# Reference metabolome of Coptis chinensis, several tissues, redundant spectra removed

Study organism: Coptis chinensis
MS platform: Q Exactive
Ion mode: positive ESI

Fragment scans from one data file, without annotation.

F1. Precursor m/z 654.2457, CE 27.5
mzs <- c(292.0970, 306.0768, 320.0919, 321.0997, 336.1230, 654.2510)
intensities <- c(10, 2, 11, 27, 100, 2)

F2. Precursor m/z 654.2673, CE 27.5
mzs <- c(55.9297, 84.0718, 219.8814, 462.2021, 522.1984, 523.2721, 537.2244, 539.2571, 551.2660, 567.2565, 595.2545, 610.2767, 613.2394, 625.2624, 654.2693)
intensities <- c(4, 4, 5, 5, 9, 7, 68, 5, 6, 23, 31, 6, 40, 11, 100)

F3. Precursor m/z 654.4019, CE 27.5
mzs <- c(58.0661, 109.1014, 215.1071, 217.1233, 233.1181, 235.0761, 237.0896, 243.1023, 249.1112, 261.1134, 265.0857, 281.0811, 282.0883, 296.1042, 297.1121, 299.1279, 299.1623, 317.1744, 319.0841, 320.0923, 334.1064, 335.1121, 336.1230, 337.1279, 341.1631, 342.1695, 401.2338, 654.3998)
intensities <- c(100, 2, 2, 2, 2, 2, 8, 4, 8, 2, 38, 12, 10, 18, 37, 5, 2, 13, 4, 5, 11, 2, 8, 2, 5, 40, 5, 88)

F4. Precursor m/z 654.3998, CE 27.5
mzs <- c(58.0661, 219.0797, 237.0911, 265.0857, 281.0808, 282.0884, 296.1042, 297.1120, 299.1287, 334.1073, 341.1608, 342.1699, 654.4001)
intensities <- c(87, 2, 9, 41, 8, 10, 22, 40, 5, 3, 6, 34, 100)

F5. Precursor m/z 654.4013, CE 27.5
mzs <- c(58.0661, 237.0901, 265.0857, 281.0806, 282.0884, 284.1030, 296.1042, 297.1121, 299.1277, 319.0847, 320.0916, 334.1074, 341.1630, 342.1700, 596.1519, 610.1653, 624.1474, 638.1634, 639.1725, 654.3993)
intensities <- c(100, 7, 43, 13, 12, 3, 21, 40, 6, 5, 4, 10, 5, 34, 6, 9, 5, 10, 5, 91)

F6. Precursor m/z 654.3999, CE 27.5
mzs <- c(58.0661, 219.0803, 222.0672, 237.0904, 265.0856, 266.0916, 281.0815, 282.0884, 296.1046, 297.1120, 299.1278, 334.1077, 341.1631, 342.1702, 654.3993)
intensities <- c(90, 2, 3, 10, 45, 4, 10, 12, 14, 42, 8, 6, 4, 25, 100)

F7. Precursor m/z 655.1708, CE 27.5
mzs <- c(58.0661, 59.0694, 237.0917, 265.0854, 266.0890, 275.0940, 276.1017, 282.0867, 296.1036, 297.1105, 298.1156, 304.0965, 306.1132, 307.0836, 320.0927, 334.1079, 342.1704, 343.1728, 655.1708)
intensities <- c(49, 4, 4, 15, 11, 18, 17, 4, 7, 17, 9, 99, 3, 15, 5, 4, 9, 10, 100)

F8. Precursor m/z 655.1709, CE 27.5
mzs <- c(58.0661, 76.9257, 127.0731, 278.0810, 284.1212, 306.0763, 319.0847, 320.0573, 320.0909, 324.2380, 334.1073, 336.1220, 374.0767, 438.9723, 543.2808, 583.1494, 611.1446, 612.1562, 639.1398, 640.1472, 655.1711)
intensities <- c(1, 1, 1, 5, 1, 1, 1, 1, 10, 1, 3, 4, 1, 1, 1, 3, 14, 7, 13, 29, 100)

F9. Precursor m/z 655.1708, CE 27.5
mzs <- c(58.0660, 95.0386, 213.9565, 278.0821, 306.0770, 318.0753, 319.0841, 320.0911, 334.1076, 335.1111, 336.1210, 528.3524, 571.7326, 583.1444, 611.1462, 612.1526, 637.3726, 639.1392, 640.1473, 655.1703)
intensities <- c(1, 1, 1, 6, 1, 1, 4, 9, 8, 4, 2, 1, 1, 2, 14, 6, 1, 15, 30, 100)

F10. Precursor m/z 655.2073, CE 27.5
mzs <- c(278.0814, 306.0753, 320.0911, 321.0985, 336.1227)
intensities <- c(8, 11, 27, 6, 100)

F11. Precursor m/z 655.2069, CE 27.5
mzs <- c(290.0802, 304.0599, 318.0761, 319.0838, 320.0913, 334.1071, 655.2081)
intensities <- c(5, 5, 6, 36, 8, 100, 7)

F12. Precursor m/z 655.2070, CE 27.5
mzs <- c(290.0808, 304.0601, 318.0754, 319.0839, 320.0923, 334.1073, 655.2054)
intensities <- c(5, 5, 6, 35, 2, 100, 7)

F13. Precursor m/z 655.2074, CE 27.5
mzs <- c(290.0811, 304.0604, 318.0760, 319.0838, 320.0912, 334.1073, 655.2069)
intensities <- c(5, 5, 7, 36, 3, 100, 7)

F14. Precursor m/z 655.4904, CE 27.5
mzs <- c(99.1135, 132.1014, 153.0336, 391.7732, 655.4890)
intensities <- c(4, 5, 3, 4, 100)

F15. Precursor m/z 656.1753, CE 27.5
mzs <- c(58.0661, 59.0694, 265.0864, 266.0891, 267.0916, 278.0856, 297.1104, 298.1152, 319.0835, 320.0915, 334.1074, 335.1132, 336.1225, 342.1682, 343.1723, 344.1761, 422.2209, 424.1157, 425.1215, 439.1403, 440.1433, 554.1436, 566.1402, 567.1557, 580.1392, 582.1400, 594.1379, 596.1516, 597.1626, 608.1150, 611.1413, 622.1334, 623.1394, 638.1618, 640.1410, 656.1736)
intensities <- c(23, 2, 5, 7, 2, 1, 5, 5, 11, 7, 26, 3, 7, 2, 4, 2, 1, 5, 10, 5, 5, 3, 11, 2, 1, 5, 12, 5, 2, 6, 1, 9, 19, 25, 2, 100)

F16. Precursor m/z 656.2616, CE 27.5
mzs <- c(114.0917, 209.1643, 292.0963, 306.0763, 320.0921, 321.0994, 324.1233, 336.1228, 656.2593)
intensities <- c(6, 2, 9, 2, 9, 26, 3, 100, 25)

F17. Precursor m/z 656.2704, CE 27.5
mzs <- c(58.0661, 85.0292, 97.0291, 153.0549, 263.0714, 264.0781, 265.0857, 279.0659, 281.0808, 282.0894, 296.1045, 297.1136, 309.1144, 329.1591, 389.1397, 417.1332, 434.1354, 449.1617, 494.2183, 656.2706)
intensities <- c(31, 4, 3, 5, 2, 2, 5, 1, 24, 3, 57, 4, 2, 1, 2, 12, 8, 4, 4, 100)

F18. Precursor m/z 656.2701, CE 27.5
mzs <- c(58.0661, 69.0343, 85.0290, 192.1027, 263.0714, 265.0860, 279.0661, 281.0807, 282.0887, 295.0974, 296.1044, 389.1397, 399.1229, 417.1332, 419.1088, 431.1515, 434.1360, 449.1582, 494.2217, 656.2707)
intensities <- c(37, 2, 5, 2, 2, 4, 2, 27, 4, 2, 49, 1, 4, 7, 3, 2, 19, 1, 2, 100)

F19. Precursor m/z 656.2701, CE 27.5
mzs <- c(58.0661, 69.0343, 85.0290, 192.1027, 263.0714, 265.0860, 279.0661, 281.0807, 282.0887, 295.0974, 296.1044, 389.1397, 399.1229, 417.1332, 419.1088, 431.1515, 434.1360, 449.1582, 494.2217, 656.2707)
intensities <- c(37, 2, 5, 2, 2, 4, 2, 27, 4, 2, 49, 1, 4, 7, 3, 2, 19, 1, 2, 100)

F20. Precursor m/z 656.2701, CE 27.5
mzs <- c(58.0661, 69.0343, 85.0290, 192.1027, 263.0714, 265.0860, 279.0661, 281.0807, 282.0887, 295.0974, 296.1044, 389.1397, 399.1229, 417.1332, 419.1088, 431.1515, 434.1360, 449.1582, 494.2217, 656.2707)
intensities <- c(37, 2, 5, 2, 2, 4, 2, 27, 4, 2, 49, 1, 4, 7, 3, 2, 19, 1, 2, 100)

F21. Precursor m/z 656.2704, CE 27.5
mzs <- c(58.0661, 85.0292, 97.0291, 153.0549, 263.0714, 264.0781, 265.0857, 279.0659, 281.0808, 282.0894, 296.1045, 297.1136, 309.1144, 329.1591, 389.1397, 417.1332, 434.1354, 449.1617, 494.2183, 656.2706)
intensities <- c(31, 4, 3, 5, 2, 2, 5, 1, 24, 3, 57, 4, 2, 1, 2, 12, 8, 4, 4, 100)

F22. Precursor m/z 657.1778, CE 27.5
mzs <- c(70.0973, 82.0502, 106.9898, 178.8764, 307.0575, 320.0911, 321.0969, 334.1085, 336.1234, 338.1390, 373.1099, 474.2796, 657.1781)
intensities <- c(1, 1, 1, 1, 5, 6, 1, 1, 2, 1, 2, 1, 100)

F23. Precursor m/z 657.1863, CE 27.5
mzs <- c(305.1008, 306.1057, 319.0850, 320.0901, 334.1072, 440.1129, 468.1072, 469.1159, 484.1382, 503.1292, 585.1650, 599.1439, 613.1646, 614.1676, 625.1557, 627.1448, 629.1972, 641.1550, 641.2618, 642.1627, 657.1862)
intensities <- c(2, 1, 1, 2, 2, 2, 3, 1, 11, 1, 1, 2, 4, 2, 1, 3, 1, 27, 1, 35, 100)

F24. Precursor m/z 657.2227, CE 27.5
mzs <- c(292.0968, 320.0918, 338.1385)
intensities <- c(3, 100, 6)

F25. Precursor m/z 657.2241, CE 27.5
mzs <- c(292.0965, 320.0917, 338.1386)
intensities <- c(5, 100, 5)

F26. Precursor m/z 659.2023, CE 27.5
mzs <- c(95.0864, 320.0917, 320.1299, 321.0965, 322.1071, 334.1077, 336.1234, 337.1268, 350.1054, 486.2280, 569.1725, 585.1617, 586.1703, 597.1661, 598.1724, 599.1756, 601.1599, 615.1766, 627.1757, 628.1450, 629.1550, 643.1712, 644.1768, 659.2023)
intensities <- c(1, 3, 4, 1, 2, 1, 2, 1, 1, 2, 1, 1, 1, 3, 5, 1, 10, 25, 8, 1, 25, 35, 13, 100)

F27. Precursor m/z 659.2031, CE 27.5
mzs <- c(62.9729, 114.0496, 125.9422, 306.0798, 307.0844, 308.0887, 319.0851, 320.0920, 321.0974, 322.1085, 334.1078, 336.1246, 337.1263, 338.1009, 375.2895, 446.2682, 456.1457, 474.1240, 475.1330, 490.1169, 491.1244, 505.1388, 506.1486, 601.1631, 609.1595, 612.1547, 615.1738, 627.1747, 628.1464, 629.1549, 643.1682, 659.2011)
intensities <- c(1, 1, 1, 1, 14, 1, 2, 9, 4, 4, 5, 5, 1, 1, 1, 1, 5, 5, 2, 25, 9, 25, 11, 1, 1, 1, 2, 4, 4, 9, 7, 100)

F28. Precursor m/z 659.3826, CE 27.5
mzs <- c(56.9658, 213.0805, 227.0959, 231.0904, 239.0954, 243.0911, 251.0941, 253.1111, 255.0900, 257.1071, 265.1122, 267.0901, 269.1059, 271.1214, 273.1022, 277.1093, 279.1280, 283.1223, 285.1011, 287.1164, 289.1115, 291.1266, 295.1216, 307.1232, 309.1370, 313.1336, 325.1322, 327.1471, 331.1581, 336.1243, 337.1277, 349.1685, 367.1787, 561.3129, 601.3442, 659.3842)
intensities <- c(4, 5, 3, 5, 6, 2, 7, 12, 12, 4, 4, 19, 43, 6, 5, 5, 4, 4, 22, 17, 4, 30, 10, 5, 35, 4, 6, 9, 13, 5, 4, 27, 25, 4, 5, 100)

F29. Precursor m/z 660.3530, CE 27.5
mzs <- c(95.0860, 98.0400, 99.0808, 142.8503, 161.1724, 165.0909, 192.1003, 255.1359, 292.0963, 320.0927, 330.2082, 334.1073, 336.0858, 336.1227, 346.2011, 348.2146, 386.1389, 389.1265, 546.2472, 660.3550)
intensities <- c(3, 2, 2, 2, 2, 5, 3, 2, 2, 22, 3, 4, 5, 73, 6, 3, 27, 4, 23, 100)

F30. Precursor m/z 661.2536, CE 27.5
mzs <- c(190.0863, 191.0946, 204.1024, 206.1176, 218.1176, 324.1612, 339.1470, 340.1545, 354.1700, 355.1778, 388.1599, 661.2542)
intensities <- c(29, 4, 9, 98, 28, 4, 9, 24, 62, 9, 6, 100)

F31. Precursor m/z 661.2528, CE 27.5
mzs <- c(178.0860, 190.0859, 191.0940, 204.1019, 206.1175, 218.1176, 312.1369, 324.1646, 339.1468, 340.1541, 354.1699, 355.1770, 388.1561, 661.2535)
intensities <- c(2, 21, 5, 7, 79, 23, 2, 4, 6, 18, 48, 7, 5, 100)

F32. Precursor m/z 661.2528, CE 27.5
mzs <- c(178.0860, 190.0859, 191.0940, 204.1019, 206.1175, 218.1176, 312.1369, 324.1646, 339.1468, 340.1541, 354.1699, 355.1770, 388.1561, 661.2535)
intensities <- c(2, 21, 5, 7, 79, 23, 2, 4, 6, 18, 48, 7, 5, 100)

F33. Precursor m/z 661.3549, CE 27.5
mzs <- c(58.0882, 67.0553, 69.0706, 81.0708, 95.0866, 99.0448, 132.1022, 190.0495, 269.1024, 286.2751, 300.2932, 316.2863, 334.1100, 335.2574, 336.1262, 337.2058, 367.1367, 415.2458, 496.2174, 535.1232, 571.4564, 625.5248, 661.3563)
intensities <- c(1, 1, 1, 1, 2, 1, 2, 1, 1, 1, 1, 1, 1, 1, 1, 1, 2, 1, 1, 1, 1, 1, 100)

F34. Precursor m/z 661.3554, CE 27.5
mzs <- c(50.0046, 69.0708, 81.0705, 93.0708, 95.0863, 99.0443, 107.0861, 121.1018, 290.9500, 302.1115, 309.7684, 340.8388, 636.0275, 661.3545)
intensities <- c(1, 1, 1, 1, 1, 1, 1, 1, 1, 1, 1, 1, 1, 100)

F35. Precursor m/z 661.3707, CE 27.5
mzs <- c(69.0038, 150.9051, 261.8074, 427.7429, 661.3708)
intensities <- c(2, 2, 2, 2, 100)

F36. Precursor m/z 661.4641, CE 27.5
mzs <- c(53.0355, 62.0537, 66.0622, 68.9963, 99.0854, 102.0760, 186.8974, 222.1451, 312.3255, 316.8338, 336.1230, 598.6220, 661.4633)
intensities <- c(7, 8, 9, 10, 9, 9, 10, 11, 10, 12, 63, 11, 100)

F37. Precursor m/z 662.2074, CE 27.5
mzs <- c(145.0607, 190.0858, 292.0970, 307.0842, 308.0916, 320.0916, 321.0960, 340.1533, 341.1575, 355.1720, 482.1447, 500.1563, 662.1996)
intensities <- c(4, 3, 5, 6, 98, 100, 5, 5, 5, 2, 6, 7, 61)

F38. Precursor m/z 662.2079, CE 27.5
mzs <- c(323.0786, 338.1021, 500.1548, 662.2075)
intensities <- c(9, 100, 12, 29)

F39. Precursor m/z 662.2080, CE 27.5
mzs <- c(292.0966, 307.0827, 308.0918, 309.0948, 320.0918, 321.0950, 322.1078, 323.1121, 338.1386, 500.1544, 662.2056)
intensities <- c(4, 3, 98, 8, 100, 13, 3, 4, 2, 9, 59)

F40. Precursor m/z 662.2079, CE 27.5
mzs <- c(323.0785, 338.1020, 500.1545, 662.2076)
intensities <- c(11, 100, 11, 31)
